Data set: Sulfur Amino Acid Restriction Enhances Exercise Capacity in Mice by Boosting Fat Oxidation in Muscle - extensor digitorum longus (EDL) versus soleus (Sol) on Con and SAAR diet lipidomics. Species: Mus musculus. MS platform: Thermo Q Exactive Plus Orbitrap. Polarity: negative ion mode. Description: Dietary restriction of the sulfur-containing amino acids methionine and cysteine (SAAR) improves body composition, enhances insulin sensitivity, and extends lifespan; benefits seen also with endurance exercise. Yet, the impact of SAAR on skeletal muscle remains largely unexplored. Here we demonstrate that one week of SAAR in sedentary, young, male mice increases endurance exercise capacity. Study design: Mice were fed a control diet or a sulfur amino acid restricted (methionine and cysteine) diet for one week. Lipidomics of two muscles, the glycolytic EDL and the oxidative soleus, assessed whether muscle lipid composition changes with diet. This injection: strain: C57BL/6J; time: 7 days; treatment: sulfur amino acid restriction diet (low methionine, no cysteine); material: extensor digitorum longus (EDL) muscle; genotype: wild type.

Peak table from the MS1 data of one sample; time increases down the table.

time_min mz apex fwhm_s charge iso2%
20.22 943.752 4.6e5 11 - -
20.22 905.739 1.4e5 8 1 -
20.22 283.155 1.1e5 74 - -
20.24 849.865 1.4e5 43 1 -
20.24 742.666 1.0e5 14 - -
20.24 766.614 8.2e4 14 - -
20.26 867.722 4.0e5 8 1 49
20.29 605.625 5.2e5 31 1 -
20.29 524.234 9.9e4 13 - -
20.29 815.860 8.7e4 29 - -
20.29 245.140 8.6e4 21 - -
20.31 619.641 2.9e5 26 1 -
20.31 968.754 1.9e5 33 1 -
20.31 931.754 9.1e4 8 - -
20.33 329.234 8.5e4 68 - -
20.36 427.307 8.2e4 43 - -
20.38 283.111 8.8e4 33 - -
20.40 403.174 1.0e5 33 - -
20.40 943.798 8.5e4 6 - -
20.40 479.324 8.0e4 13 - -
20.43 830.879 1.2e5 45 - -
20.43 224.986 1.1e5 82 - -
20.43 271.082 8.1e4 77 - -
20.45 223.985 8.8e4 28 - -
20.47 341.223 1.1e5 109 - -
20.47 877.896 8.8e4 36 - -
20.47 341.234 8.2e4 64 - -
20.47 759.956 7.9e4 11 - -
20.50 211.986 9.3e4 104 - -
20.52 945.768 3.7e5 10 - -
20.52 972.788 1.8e5 13 1 -
20.54 990.628 2.5e5 13 1 -
20.57 633.656 4.7e5 20 - -
20.59 626.548 1.1e5 13 - -
20.59 461.240 9.1e4 71 - -
20.61 878.899 8.2e4 15 - -
20.71 742.666 1.4e5 14 - -
20.75 450.198 8.3e4 14 - -
20.80 921.769 2.5e5 11 1 43
20.82 948.789 1.7e5 11 - -
